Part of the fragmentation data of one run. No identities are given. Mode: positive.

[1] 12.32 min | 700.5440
    (89.0570,36%)
    (133.0857,86%)
    (133.0925,41%)
    (177.1089,68%)
    (177.1168,31%)
    (357.3407,27%)
    (683.5308,100%)
    (683.5601,27%)
    (684.5264,51%)
    (700.5454,36%)

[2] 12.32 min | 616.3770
    (237.2550,62%)
    (245.1413,69%)
    (272.0943,62%)
    (302.2112,98%)
    (340.0942,65%)
    (344.0843,94%)
    (375.1796,81%)
    (478.9791,73%)
    (556.5072,100%)
    (557.1428,73%)

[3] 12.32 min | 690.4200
    (163.1130,62%)
    (174.1234,61%)
    (182.0575,73%)
    (285.1525,73%)
    (331.2162,100%)
    (423.1830,55%)
    (423.1971,62%)
    (549.4907,58%)
    (644.5441,67%)
    (662.4133,95%)

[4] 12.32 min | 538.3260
    (191.1087,68%)
    (211.1114,60%)
    (255.1325,74%)
    (309.2711,49%)
    (309.2899,66%)
    (328.8147,73%)
    (455.3167,87%)
    (472.2606,70%)
    (497.3107,62%)
    (497.3294,100%)

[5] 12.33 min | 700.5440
    (89.0596,39%)
    (89.0654,18%)
    (133.0830,44%)
    (133.0922,47%)
    (177.1076,61%)
    (313.3210,20%)
    (357.3410,43%)
    (459.2839,18%)
    (683.5380,100%)
    (684.5413,31%)

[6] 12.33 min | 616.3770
    (175.1529,67%)
    (279.1765,80%)
    (321.2529,61%)
    (333.1904,91%)
    (371.2046,98%)
    (429.2654,63%)
    (453.1995,100%)
    (535.3829,76%)
    (559.3353,80%)
    (577.3306,61%)

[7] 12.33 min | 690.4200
    (359.1988,24%)
    (423.2079,55%)
    (424.1961,23%)
    (487.2257,26%)
    (494.4072,30%)
    (504.3380,23%)
    (549.4890,100%)
    (550.4982,45%)
    (629.4201,29%)
    (657.4434,33%)

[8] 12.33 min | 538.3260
    (169.1672,100%)
    (191.1375,38%)
    (216.9224,44%)
    (267.1186,39%)
    (334.2645,64%)
    (394.2071,58%)
    (427.2034,42%)
    (459.2094,42%)
    (477.9385,48%)
    (499.2402,48%)

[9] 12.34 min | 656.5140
    (89.0574,16%)
    (133.0868,100%)
    (177.1132,26%)
    (281.1901,14%)
    (313.3161,25%)
    (371.2257,10%)
    (415.2626,16%)
    (639.5067,33%)
    (640.5140,11%)
    (656.5169,10%)

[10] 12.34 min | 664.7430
    (193.0884,50%)
    (243.1092,49%)
    (279.2420,47%)
    (335.1694,65%)
    (360.2192,85%)
    (383.2172,57%)
    (394.2507,65%)
    (483.7416,100%)
    (523.4601,75%)
    (648.6053,50%)

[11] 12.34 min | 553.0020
    (67.9147,40%)
    (119.0915,63%)
    (133.0915,60%)
    (224.1698,100%)
    (336.1693,42%)
    (355.0781,48%)
    (370.3295,42%)
    (400.2053,75%)
    (411.3770,43%)
    (490.3237,48%)

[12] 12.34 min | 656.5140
    (89.0606,34%)
    (133.0860,100%)
    (177.1104,55%)
    (177.1176,19%)
    (221.1395,27%)
    (313.3066,20%)
    (415.2465,18%)
    (639.4875,15%)
    (639.5101,61%)
    (640.5034,30%)

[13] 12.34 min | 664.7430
    (89.0562,5%)
    (315.2039,5%)
    (489.3637,5%)
    (492.7356,7%)
    (502.0340,5%)
    (523.4849,7%)
    (541.3907,5%)
    (623.4166,6%)
    (647.6594,5%)
    (664.7488,100%)

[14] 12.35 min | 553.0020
    (117.0887,41%)
    (126.1036,100%)
    (156.1070,53%)
    (200.1722,35%)
    (204.0293,36%)
    (274.2709,68%)
    (296.2387,42%)
    (314.3146,47%)
    (327.2077,36%)
    (490.2889,49%)

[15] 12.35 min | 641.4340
    (177.1144,71%)
    (282.1634,83%)
    (299.1998,60%)
    (299.2166,80%)
    (427.2905,72%)
    (529.3258,52%)
    (574.4684,68%)
    (600.4114,63%)
    (612.3989,100%)
    (612.9027,62%)

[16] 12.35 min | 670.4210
    (117.0924,88%)
    (132.1121,48%)
    (193.1299,45%)
    (215.1511,39%)
    (257.2376,38%)
    (272.2621,42%)
    (457.2627,44%)
    (520.5197,54%)
    (631.7604,46%)
    (663.4586,100%)

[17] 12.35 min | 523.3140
    (85.1004,38%)
    (89.0614,95%)
    (133.0887,100%)
    (143.1460,36%)
    (221.1423,43%)
    (415.0181,29%)
    (481.3587,33%)
    (482.3338,53%)
    (503.3382,34%)
    (506.4909,33%)

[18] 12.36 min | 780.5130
    (330.2018,3%)
    (513.2611,5%)
    (523.3753,6%)
    (584.4011,5%)
    (587.6825,2%)
    (652.3877,2%)
    (757.4745,3%)
    (758.1685,4%)
    (777.5016,3%)
    (780.5187,100%)

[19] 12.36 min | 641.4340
    (89.0637,16%)
    (284.2790,15%)
    (299.1603,26%)
    (299.2072,16%)
    (414.3371,20%)
    (459.1560,17%)
    (529.3268,52%)
    (601.3344,34%)
    (612.4185,100%)
    (612.9202,32%)

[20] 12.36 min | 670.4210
    (89.0601,57%)
    (173.0202,51%)
    (199.2039,39%)
    (229.1775,90%)
    (271.0896,48%)
    (414.8293,42%)
    (519.7822,38%)
    (525.3580,100%)
    (555.4578,54%)
    (616.1536,42%)

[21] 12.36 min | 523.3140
    (71.0840,17%)
    (85.1019,16%)
    (89.0623,50%)
    (133.0854,100%)
    (177.1232,14%)
    (186.2240,14%)
    (283.1732,19%)
    (481.3391,27%)
    (483.3279,18%)
    (483.3607,16%)

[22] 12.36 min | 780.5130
    (281.1872,7%)
    (371.1397,3%)
    (594.5027,3%)
    (721.3736,3%)
    (738.5123,5%)
    (749.5214,3%)
    (758.1660,3%)
    (758.4533,3%)
    (765.7828,3%)
    (780.5198,100%)

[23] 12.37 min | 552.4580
    (89.0632,78%)
    (133.0905,100%)
    (164.9992,42%)
    (313.3143,49%)
    (333.1461,53%)
    (384.2141,53%)
    (385.1752,44%)
    (480.3462,39%)
    (507.4354,78%)
    (524.2481,70%)

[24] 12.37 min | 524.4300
    (89.0617,87%)
    (89.0712,19%)
    (118.0867,10%)
    (133.0872,100%)
    (177.1089,11%)
    (177.1189,10%)
    (227.2083,11%)
    (238.1856,12%)
    (239.1541,28%)
    (489.3643,11%)

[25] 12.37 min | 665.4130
    (85.0184,83%)
    (222.1265,80%)
    (226.1579,67%)
    (353.1783,74%)
    (478.3336,61%)
    (487.3938,100%)
    (505.3438,100%)
    (523.5420,70%)
    (550.5100,70%)
    (591.9071,76%)

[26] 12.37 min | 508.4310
    (148.1253,59%)
    (217.2062,62%)
    (240.0932,59%)
    (322.1401,55%)
    (328.1815,48%)
    (381.1613,52%)
    (442.7540,53%)
    (467.3554,86%)
    (491.3056,64%)
    (508.4380,100%)

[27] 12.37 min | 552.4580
    (111.1202,49%)
    (131.0708,32%)
    (133.0861,100%)
    (134.0897,49%)
    (171.1239,40%)
    (187.0435,32%)
    (319.6700,33%)
    (369.1628,35%)
    (507.4234,36%)
    (508.4564,33%)

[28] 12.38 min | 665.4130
    (239.1097,64%)
    (351.1626,56%)
    (381.0859,71%)
    (417.7798,76%)
    (488.6589,60%)
    (548.3505,100%)
    (566.8602,62%)
    (618.3723,67%)
    (621.3698,95%)
    (636.3395,75%)

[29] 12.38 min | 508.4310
    (89.0647,78%)
    (131.0713,34%)
    (133.0862,64%)
    (179.1214,33%)
    (210.1487,100%)
    (277.0988,30%)
    (319.8408,32%)
    (365.2379,40%)
    (385.3155,38%)
    (491.3130,34%)

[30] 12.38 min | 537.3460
    (97.1039,59%)
    (98.0741,100%)
    (135.0853,61%)
    (295.1712,61%)
    (317.0272,61%)
    (317.0539,59%)
    (333.2484,68%)
    (410.2013,64%)
    (459.3523,66%)
    (488.9128,75%)

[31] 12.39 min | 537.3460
    (89.0603,74%)
    (89.0652,100%)
    (193.0923,52%)
    (275.1227,50%)
    (281.3010,68%)
    (336.2794,64%)
    (477.3820,85%)
    (478.3725,64%)
    (496.2831,75%)
    (497.3146,75%)

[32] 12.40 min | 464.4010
    (90.9801,12%)
    (158.9959,12%)
    (170.9989,11%)
    (181.0510,15%)
    (187.0299,11%)
    (213.0434,10%)
    (248.1982,17%)
    (341.1992,100%)
    (342.2032,24%)
    (423.2720,12%)

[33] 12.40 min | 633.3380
    (115.0826,65%)
    (269.2248,100%)
    (287.1695,68%)
    (335.1706,78%)
    (451.3593,78%)
    (472.0541,63%)
    (544.3079,68%)
    (571.4685,95%)
    (576.4428,68%)
    (615.5010,68%)

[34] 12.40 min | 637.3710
    (137.0434,68%)
    (228.2050,55%)
    (281.1954,53%)
    (289.2139,51%)
    (327.1650,55%)
    (371.3590,88%)
    (563.3308,54%)
    (564.3761,51%)
    (597.3245,59%)
    (597.3525,100%)

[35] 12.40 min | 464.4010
    (133.0979,13%)
    (170.9931,9%)
    (173.0105,19%)
    (185.0076,9%)
    (215.0558,12%)
    (299.1669,8%)
    (341.1985,100%)
    (342.2030,20%)
    (423.2812,14%)
    (424.3223,9%)

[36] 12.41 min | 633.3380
    (109.0720,58%)
    (281.1907,100%)
    (301.1415,89%)
    (335.1573,70%)
    (354.1884,76%)
    (565.5239,59%)
    (579.1850,82%)
    (587.3793,57%)
    (615.4866,73%)
    (616.3523,66%)

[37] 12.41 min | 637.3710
    (100.1130,74%)
    (149.0277,77%)
    (217.0595,70%)
    (247.2071,93%)
    (328.1575,74%)
    (329.2369,82%)
    (337.1830,100%)
    (597.3279,77%)
    (601.4968,77%)
    (619.6140,84%)

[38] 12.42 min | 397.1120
    (100.0365,90%)
    (107.0901,83%)
    (125.0915,55%)
    (142.9403,83%)
    (171.1068,100%)
    (182.1201,73%)
    (183.1343,64%)
    (258.2525,58%)
    (303.2278,57%)
    (330.2432,58%)

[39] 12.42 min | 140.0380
    (58.0310,13%)
    (79.0604,10%)
    (80.9698,5%)
    (80.9744,20%)
    (98.9827,12%)
    (100.0776,100%)
    (115.0573,33%)
    (115.0651,13%)

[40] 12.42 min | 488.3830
    (108.0450,40%)
    (201.0230,31%)
    (233.1626,48%)
    (282.2097,35%)
    (408.0366,40%)
    (426.3505,61%)
    (429.3799,40%)
    (448.3015,45%)
    (453.3357,100%)
    (454.3351,36%)

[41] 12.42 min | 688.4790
    (227.1276,81%)
    (397.2197,100%)
    (397.2309,35%)
    (415.2372,93%)
    (483.3650,67%)
    (484.3800,32%)
    (647.3380,36%)
    (653.4737,54%)
    (654.4666,31%)
    (688.4772,60%)

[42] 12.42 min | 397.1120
    (100.0382,97%)
    (101.0471,58%)
    (128.0639,58%)
    (142.9332,90%)
    (182.1163,90%)
    (329.2484,78%)
    (357.1547,57%)
    (357.2417,55%)
    (363.1815,100%)
    (379.2134,93%)

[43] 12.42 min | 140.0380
    (57.9298,7%)
    (58.0285,12%)
    (67.0596,6%)
    (80.9678,7%)
    (80.9744,29%)
    (98.9873,13%)
    (100.0747,100%)
    (100.0812,73%)
    (115.0585,39%)
    (122.0910,8%)

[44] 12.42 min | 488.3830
    (108.0502,42%)
    (135.1203,46%)
    (166.0570,46%)
    (187.0496,45%)
    (212.1160,45%)
    (389.4007,66%)
    (429.3597,58%)
    (447.2869,67%)
    (449.3453,89%)
    (453.3443,100%)

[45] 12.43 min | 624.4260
    (117.0943,20%)
    (185.1581,34%)
    (297.1891,21%)
    (308.3201,34%)
    (496.3349,19%)
    (528.9603,19%)
    (537.3835,18%)
    (580.4001,24%)
    (584.3186,24%)
    (624.4294,100%)

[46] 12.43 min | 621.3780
    (233.1758,50%)
    (281.1929,100%)
    (320.1721,65%)
    (341.1578,39%)
    (386.9200,47%)
    (468.3002,69%)
    (553.3937,42%)
    (578.3448,47%)
    (578.3663,42%)
    (581.5873,45%)

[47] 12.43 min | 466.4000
    (152.1436,14%)
    (172.9888,11%)
    (194.1861,12%)
    (320.3389,14%)
    (343.1990,36%)
    (344.1961,15%)
    (348.3282,100%)
    (349.3234,14%)
    (349.3376,16%)
    (425.2932,16%)

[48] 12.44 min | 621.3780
    (59.0520,100%)
    (105.0799,92%)
    (117.0939,89%)
    (232.1290,55%)
    (233.1837,71%)
    (282.1516,49%)
    (449.2956,51%)
    (578.3482,82%)
    (580.3281,62%)
    (582.3207,51%)

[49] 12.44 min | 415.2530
    (62.9829,53%)
    (225.1167,42%)
    (241.0571,73%)
    (242.0888,42%)
    (268.1413,44%)
    (273.1898,100%)
    (276.2044,64%)
    (336.2086,53%)
    (375.3286,52%)
    (387.3708,53%)

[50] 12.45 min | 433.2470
    (83.0884,11%)
    (120.0672,13%)
    (199.0008,14%)
    (211.1103,100%)
    (211.1206,49%)
    (225.1273,17%)
    (281.1907,52%)
    (281.2122,28%)
    (373.1751,15%)
    (393.3000,12%)

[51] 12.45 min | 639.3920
    (121.1044,14%)
    (188.9832,12%)
    (264.2672,18%)
    (300.2736,15%)
    (321.2478,20%)
    (512.2676,20%)
    (555.3616,12%)
    (575.8916,22%)
    (612.3936,15%)
    (639.3985,100%)

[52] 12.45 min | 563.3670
    (71.0897,26%)
    (101.0615,41%)
    (115.9665,25%)
    (360.8623,22%)
    (441.8084,100%)
    (462.6646,21%)
    (519.3651,29%)
    (522.3535,21%)
    (535.2061,26%)
    (545.3809,34%)

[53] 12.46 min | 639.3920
    (213.1002,55%)
    (229.0900,59%)
    (233.1718,53%)
    (281.1932,53%)
    (283.2701,80%)
    (339.1500,55%)
    (359.2261,65%)
    (460.3744,100%)
    (489.3014,53%)
    (622.6345,82%)

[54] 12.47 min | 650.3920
    (103.0753,71%)
    (121.0664,32%)
    (223.0817,33%)
    (337.2417,50%)
    (433.3864,96%)
    (479.1974,34%)
    (503.3326,74%)
    (505.3184,34%)
    (557.9521,100%)
    (574.8774,54%)

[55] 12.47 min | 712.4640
    (101.0649,32%)
    (186.1313,65%)
    (202.1302,31%)
    (392.3155,39%)
    (509.2804,30%)
    (650.1303,33%)
    (668.4285,35%)
    (668.4736,27%)
    (689.7659,45%)
    (712.4669,100%)

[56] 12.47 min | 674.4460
    (172.1160,24%)
    (196.9135,28%)
    (344.1184,26%)
    (390.2515,16%)
    (433.2697,22%)
    (601.7313,19%)
    (633.3760,100%)
    (633.4028,26%)
    (634.3615,84%)
    (661.4175,20%)

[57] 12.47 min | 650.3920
    (247.1443,100%)
    (324.8334,65%)
    (405.3568,70%)
    (445.0556,67%)
    (476.3398,77%)
    (525.4068,84%)
    (566.3373,72%)
    (587.4664,100%)
    (587.5168,77%)
    (637.0203,70%)

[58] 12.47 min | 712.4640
    (131.0944,34%)
    (193.1387,41%)
    (210.1526,30%)
    (331.1834,28%)
    (514.3097,37%)
    (626.8798,26%)
    (659.3586,25%)
    (668.4410,46%)
    (696.6489,30%)
    (712.4556,100%)

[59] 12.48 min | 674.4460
    (173.1511,27%)
    (241.1511,18%)
    (244.1717,20%)
    (371.2644,33%)
    (385.3787,24%)
    (504.2852,31%)
    (633.3524,60%)
    (634.3502,22%)
    (650.4147,27%)
    (674.4442,100%)

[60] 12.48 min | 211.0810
    (119.0593,8%)
    (153.0718,37%)
    (155.0857,20%)
    (167.0889,19%)
    (168.0919,17%)
    (178.0829,13%)
    (181.0708,19%)
    (193.1042,8%)
    (194.1129,9%)
    (196.0903,100%)

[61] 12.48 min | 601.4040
    (115.0762,16%)
    (157.1044,19%)
    (175.1308,12%)
    (175.1389,25%)
    (371.2380,15%)
    (389.2520,25%)
    (445.2730,13%)
    (478.3280,11%)
    (560.3582,12%)
    (601.4126,100%)

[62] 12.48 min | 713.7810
    (133.0840,7%)
    (175.1407,8%)
    (178.0016,6%)
    (210.1488,8%)
    (213.1512,4%)
    (291.2115,4%)
    (656.4036,5%)
    (667.4746,4%)
    (669.4483,6%)
    (713.7858,100%)

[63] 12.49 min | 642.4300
    (133.0910,20%)
    (265.2048,18%)
    (279.1759,22%)
    (313.2267,24%)
    (315.1920,75%)
    (315.2110,36%)
    (316.2038,26%)
    (578.3511,16%)
    (603.4057,16%)
    (642.4266,100%)

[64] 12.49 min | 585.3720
    (90.0595,51%)
    (161.0159,51%)
    (193.1267,41%)
    (198.1600,43%)
    (247.0568,79%)
    (385.2385,80%)
    (503.4948,77%)
    (518.3509,46%)
    (544.3159,100%)
    (585.3692,74%)

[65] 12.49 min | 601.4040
    (81.0372,29%)
    (89.0608,48%)
    (117.0904,72%)
    (157.0955,29%)
    (175.1331,100%)
    (183.1222,29%)
    (447.2988,97%)
    (447.3180,41%)
    (514.4664,33%)
    (561.3752,36%)

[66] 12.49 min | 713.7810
    (75.0485,5%)
    (108.0864,4%)
    (135.0813,4%)
    (136.1187,4%)
    (145.1004,7%)
    (145.1069,5%)
    (523.4009,3%)
    (615.1310,3%)
    (679.4960,4%)
    (713.7850,100%)

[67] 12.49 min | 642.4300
    (223.1189,14%)
    (245.0603,17%)
    (259.1337,16%)
    (315.1924,100%)
    (316.2028,31%)
    (433.0844,12%)
    (503.4631,10%)
    (596.5073,10%)
    (598.4473,27%)
    (642.4338,63%)

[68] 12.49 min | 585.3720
    (231.1383,15%)
    (388.2541,35%)
    (462.3079,13%)
    (526.3964,21%)
    (542.3317,13%)
    (542.3708,21%)
    (545.3176,17%)
    (547.3693,17%)
    (551.4268,17%)
    (585.3735,100%)

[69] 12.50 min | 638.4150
    (166.0582,55%)
    (175.1338,63%)
    (240.2822,60%)
    (279.1761,100%)
    (325.1978,60%)
    (439.2772,83%)
    (522.7947,57%)
    (565.3547,71%)
    (597.4006,62%)
    (629.6412,71%)

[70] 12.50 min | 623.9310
    (59.0527,39%)
    (105.0751,52%)
    (180.0731,42%)
    (255.1584,46%)
    (269.1416,42%)
    (345.1569,48%)
    (369.1603,100%)
    (387.2346,40%)
    (505.3283,60%)
    (601.7119,46%)

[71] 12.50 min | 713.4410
    (101.1009,30%)
    (117.0988,100%)
    (177.1213,48%)
    (196.1345,33%)
    (215.1460,28%)
    (231.1559,28%)
    (289.2183,53%)
    (359.2673,49%)
    (472.5574,48%)
    (685.4545,35%)

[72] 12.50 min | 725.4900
    (214.1372,54%)
    (331.2244,94%)
    (387.2346,71%)
    (447.3163,47%)
    (488.7437,61%)
    (505.3538,68%)
    (542.4855,49%)
    (621.4305,48%)
    (706.8211,55%)
    (725.4948,100%)

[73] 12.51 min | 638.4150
    (281.1898,19%)
    (341.0253,8%)
    (353.2479,10%)
    (354.2297,12%)
    (429.2903,8%)
    (597.4623,7%)
    (599.8702,13%)
    (602.4567,11%)
    (634.3394,8%)
    (638.4214,100%)

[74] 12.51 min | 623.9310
    (81.0319,51%)
    (277.2177,49%)
    (281.1848,73%)
    (294.1663,61%)
    (319.1648,55%)
    (422.1400,59%)
    (473.7973,66%)
    (601.7147,66%)
    (601.7333,69%)
    (602.0735,100%)

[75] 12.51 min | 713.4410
    (115.0761,4%)
    (229.2124,4%)
    (393.2518,7%)
    (501.3932,7%)
    (595.2412,7%)
    (629.2760,9%)
    (641.4542,7%)
    (679.9251,9%)
    (683.4460,4%)
    (713.4493,100%)

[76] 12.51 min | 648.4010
    (193.1309,14%)
    (221.2372,8%)
    (222.1530,17%)
    (227.1258,8%)
    (272.3074,32%)
    (335.2292,9%)
    (362.0893,8%)
    (395.7656,8%)
    (400.2545,9%)
    (648.4059,100%)

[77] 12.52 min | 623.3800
    (115.0836,5%)
    (117.1009,5%)
    (227.2522,5%)
    (321.2021,4%)
    (343.1359,3%)
    (370.4146,4%)
    (389.2445,4%)
    (582.3243,4%)
    (602.0627,13%)
    (623.3715,100%)

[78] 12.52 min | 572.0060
    (174.0269,25%)
    (233.1134,100%)
    (233.1335,21%)
    (329.1422,14%)
    (403.2239,16%)
    (403.2449,57%)
    (448.3080,12%)
    (476.2365,10%)
    (504.3920,18%)
    (533.7932,13%)

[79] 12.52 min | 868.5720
    (300.2015,3%)
    (365.7832,3%)
    (397.3357,5%)
    (583.3349,3%)
    (588.7124,3%)
    (684.4779,3%)
    (741.4874,3%)
    (818.5220,3%)
    (832.5739,5%)
    (868.5619,100%)

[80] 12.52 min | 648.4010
    (117.0899,67%)
    (249.1696,74%)
    (303.2003,41%)
    (353.1674,47%)
    (393.2563,59%)
    (471.9598,47%)
    (555.8635,100%)
    (607.3725,57%)
    (607.4069,61%)
    (613.5458,47%)

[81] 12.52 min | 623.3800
    (164.0257,2%)
    (236.2495,2%)
    (259.1804,5%)
    (325.1814,3%)
    (337.2200,4%)
    (518.8058,2%)
    (548.6364,7%)
    (556.3508,3%)
    (601.3962,3%)
    (623.3776,100%)

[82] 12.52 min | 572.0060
    (215.0602,11%)
    (233.1118,100%)
    (271.0582,6%)
    (290.1704,6%)
    (403.2441,25%)
    (511.4508,11%)
    (514.2096,6%)
    (515.2300,6%)
    (554.4145,7%)
    (554.4387,11%)

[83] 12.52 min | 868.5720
    (131.0674,2%)
    (506.0954,2%)
    (568.4351,2%)
    (790.4434,2%)
    (791.2788,2%)
    (793.4968,3%)
    (806.4735,2%)
    (835.5337,2%)
    (845.5142,2%)
    (868.5735,100%)

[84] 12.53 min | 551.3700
    (211.1308,9%)
    (211.1441,4%)
    (353.2268,6%)
    (363.2505,44%)
    (381.2604,100%)
    (382.2505,4%)
    (382.2698,19%)

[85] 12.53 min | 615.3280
    (147.1090,53%)
    (191.1277,67%)
    (564.3683,100%)
    (587.0365,47%)
    (603.7220,41%)

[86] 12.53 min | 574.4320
    (153.1338,100%)
    (211.1129,54%)
    (223.0458,47%)
    (223.1365,56%)
    (233.1071,83%)
    (233.1193,58%)
    (234.1171,62%)
    (314.0760,71%)
    (357.2323,77%)
    (460.3245,46%)

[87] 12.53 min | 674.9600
    (115.0765,51%)
    (131.0690,86%)
    (222.1361,44%)
    (253.1630,72%)
    (280.1792,44%)
    (353.2552,65%)
    (373.1865,46%)
    (610.0611,55%)
    (617.3749,46%)
    (634.3602,100%)

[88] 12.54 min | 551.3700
    (211.1290,8%)
    (363.2514,32%)
    (364.2583,3%)
    (381.2613,100%)
    (381.2931,4%)
    (382.2637,12%)

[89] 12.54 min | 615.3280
    (299.1940,96%)
    (332.1888,100%)
    (369.0815,67%)
    (416.2634,62%)
    (558.3051,85%)
    (566.4029,60%)
    (576.6125,75%)
    (600.3311,62%)

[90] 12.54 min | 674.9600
    (263.1111,81%)
    (282.2035,66%)
    (314.3067,47%)
    (498.8225,74%)
    (504.3344,50%)
    (513.9675,50%)
    (561.4650,53%)
    (619.2067,43%)
    (635.3663,100%)
    (640.4116,45%)

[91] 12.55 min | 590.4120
    (197.1544,53%)
    (211.1202,63%)
    (278.1779,76%)
    (334.1986,100%)
    (335.1853,56%)
    (360.0427,66%)
    (475.2189,51%)
    (507.2350,56%)
    (549.3344,66%)
    (551.3369,75%)

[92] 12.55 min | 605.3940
    (117.0900,7%)
    (158.0837,7%)
    (207.1027,13%)
    (237.1571,6%)
    (393.2983,7%)
    (502.2665,8%)
    (522.9467,6%)
    (543.4799,13%)
    (588.6316,20%)
    (605.3992,100%)

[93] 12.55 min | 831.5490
    (221.0842,7%)
    (221.0990,7%)
    (281.0530,17%)
    (285.9073,5%)
    (355.0763,15%)
    (415.0560,4%)
    (504.1000,6%)
    (577.1296,4%)
    (744.9691,9%)
    (831.5582,100%)

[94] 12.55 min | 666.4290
    (133.0891,51%)
    (233.1751,40%)
    (255.1241,37%)
    (281.2000,32%)
    (336.1575,23%)
    (525.3424,44%)
    (546.8720,100%)
    (563.3688,26%)
    (583.1019,30%)
    (652.7340,32%)

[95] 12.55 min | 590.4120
    (110.0982,37%)
    (264.1628,54%)
    (278.1654,100%)
    (278.1810,49%)
    (281.2068,38%)
    (333.1870,41%)
    (474.7126,80%)
    (489.8152,73%)
    (562.3920,62%)
    (573.3626,88%)

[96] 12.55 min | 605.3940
    (209.1181,63%)
    (233.1801,90%)
    (239.1404,53%)
    (301.7717,51%)
    (311.2930,71%)
    (385.1860,84%)
    (546.1805,57%)
    (559.2724,53%)
    (587.4255,53%)
    (588.4153,100%)

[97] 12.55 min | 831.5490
    (281.0469,24%)
    (281.0581,40%)
    (355.0676,30%)
    (355.0807,52%)
    (429.0948,24%)
    (445.1162,8%)
    (493.3581,8%)
    (513.4603,9%)
    (553.9490,8%)
    (831.5600,100%)

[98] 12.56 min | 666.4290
    (97.1075,82%)
    (227.2025,50%)
    (248.1607,67%)
    (385.1649,58%)
    (387.2378,54%)
    (429.0281,51%)
    (607.8961,80%)
    (621.5047,54%)
    (625.3920,55%)
    (666.4276,100%)

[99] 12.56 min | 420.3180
    (174.0844,43%)
    (189.1602,45%)
    (209.0358,64%)
    (294.2851,50%)
    (321.1398,73%)
    (335.1772,45%)
    (379.1706,49%)
    (379.3039,100%)
    (379.3170,75%)
    (403.3903,55%)

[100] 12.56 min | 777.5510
    (185.1157,40%)
    (215.1486,35%)
    (545.3541,47%)
    (547.3646,44%)
    (606.7326,100%)
    (654.9031,38%)
    (696.9747,69%)
    (715.4823,93%)
    (735.4575,41%)
    (739.0538,99%)

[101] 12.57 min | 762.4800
    (101.1169,12%)
    (173.1201,32%)
    (447.3403,15%)
    (610.2328,19%)
    (621.4115,15%)
    (670.4753,24%)
    (674.8973,12%)
    (716.4648,17%)
    (734.9382,12%)
    (762.4902,100%)

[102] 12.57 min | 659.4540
    (59.0505,27%)
    (89.0638,25%)
    (117.0864,18%)
    (117.0917,41%)
    (313.1915,18%)
    (491.2773,26%)
    (618.3660,24%)
    (619.3458,100%)
    (619.3758,56%)
    (620.3790,28%)

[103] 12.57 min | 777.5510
    (163.1057,69%)
    (186.1232,81%)
    (211.9664,69%)
    (223.0747,83%)
    (316.8440,62%)
    (345.3098,69%)
    (418.4581,100%)
    (442.2146,100%)
    (458.4533,75%)
    (475.2380,58%)

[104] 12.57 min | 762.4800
    (222.1440,17%)
    (281.1903,4%)
    (448.3015,4%)
    (481.3527,5%)
    (621.4296,4%)
    (630.5587,5%)
    (685.9528,4%)
    (700.5073,6%)
    (722.5343,5%)
    (762.4851,100%)

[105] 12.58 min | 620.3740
    (115.0782,15%)
    (288.2464,22%)
    (293.1235,13%)
    (295.1241,10%)
    (335.8315,13%)
    (537.2504,14%)
    (568.0877,21%)
    (604.6237,10%)
    (611.9435,13%)
    (620.3790,100%)

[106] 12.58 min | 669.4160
    (153.1326,75%)
    (189.0503,65%)
    (247.1471,44%)
    (265.2304,100%)
    (281.1888,61%)
    (368.7448,46%)
    (482.3308,58%)
    (503.0866,68%)
    (647.3233,72%)
    (652.4106,48%)

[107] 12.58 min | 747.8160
    (121.0623,6%)
    (151.0799,5%)
    (186.1250,7%)
    (233.8131,5%)
    (295.1721,5%)
    (329.1784,5%)
    (532.0070,6%)
    (579.6595,5%)
    (613.6937,6%)
    (747.8137,100%)

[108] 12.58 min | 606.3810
    (117.0905,9%)
    (133.0849,6%)
    (233.1515,11%)
    (259.9148,8%)
    (355.1089,6%)
    (367.0714,6%)
    (438.2516,7%)
    (477.2730,6%)
    (548.0252,8%)
    (606.3782,100%)

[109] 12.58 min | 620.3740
    (101.0651,39%)
    (117.0959,47%)
    (203.1431,23%)
    (278.1218,22%)
    (299.1898,28%)
    (305.1400,33%)
    (322.1412,21%)
    (424.7452,100%)
    (467.0507,28%)
    (513.7498,33%)

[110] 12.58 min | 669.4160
    (166.0914,8%)
    (178.1176,3%)
    (211.1540,4%)
    (215.1418,4%)
    (425.3322,2%)
    (441.2735,7%)
    (566.5886,3%)
    (628.4158,3%)
    (641.9379,5%)
    (669.4203,100%)

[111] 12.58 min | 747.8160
    (217.1533,10%)
    (339.2347,7%)
    (351.1673,12%)
    (354.1541,8%)
    (393.8557,9%)
    (426.8141,16%)
    (487.2843,8%)
    (564.4023,7%)
    (734.2021,7%)
    (747.8156,100%)

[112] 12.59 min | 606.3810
    (186.0649,57%)
    (283.2027,54%)
    (327.2119,52%)
    (351.1270,50%)
    (351.1550,100%)
    (351.1683,78%)
    (390.2929,47%)
    (439.2648,96%)
    (450.1255,47%)
    (579.3935,49%)

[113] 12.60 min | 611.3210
    (81.0302,60%)
    (204.0681,49%)
    (219.1397,100%)
    (268.1740,51%)
    (281.1925,45%)
    (312.3001,90%)
    (319.1652,76%)
    (380.9243,93%)
    (463.4541,85%)
    (554.3499,78%)

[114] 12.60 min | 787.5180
    (112.1013,4%)
    (253.1597,4%)
    (253.1728,2%)
    (465.3494,2%)
    (483.9986,3%)
    (607.9415,3%)
    (728.3861,4%)
    (759.0091,2%)
    (761.5400,3%)
    (787.5228,100%)

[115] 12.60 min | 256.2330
    (74.0594,28%)
    (88.0761,100%)
    (88.0826,27%)
    (102.0925,51%)
    (111.0354,25%)
    (111.0813,40%)
    (111.1183,26%)
    (116.1038,30%)
    (116.1115,39%)
    (130.1214,39%)

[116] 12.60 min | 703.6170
    (148.9207,41%)
    (150.0964,45%)
    (267.8447,41%)
    (416.8015,61%)
    (425.2692,70%)
    (622.4154,52%)
    (643.5578,42%)
    (654.4147,58%)
    (669.4706,100%)
    (677.4795,84%)

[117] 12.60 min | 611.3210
    (211.1299,9%)
    (216.1885,7%)
    (221.0948,7%)
    (239.1516,12%)
    (241.2085,9%)
    (321.1916,7%)
    (457.1400,13%)
    (469.2632,9%)
    (577.3669,7%)
    (611.3283,100%)

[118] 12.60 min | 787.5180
    (233.0597,1%)
    (295.1642,1%)
    (304.0629,2%)
    (528.0972,1%)
    (633.1234,1%)
    (639.4523,2%)
    (641.4539,2%)
    (752.3635,2%)
    (779.0162,1%)
    (787.5259,100%)

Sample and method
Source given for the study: cover crops
Preparation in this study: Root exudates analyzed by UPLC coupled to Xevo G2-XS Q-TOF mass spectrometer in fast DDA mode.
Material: root exudate
Title: CoverCrop RootExudates LCMS/MS DDA
Repository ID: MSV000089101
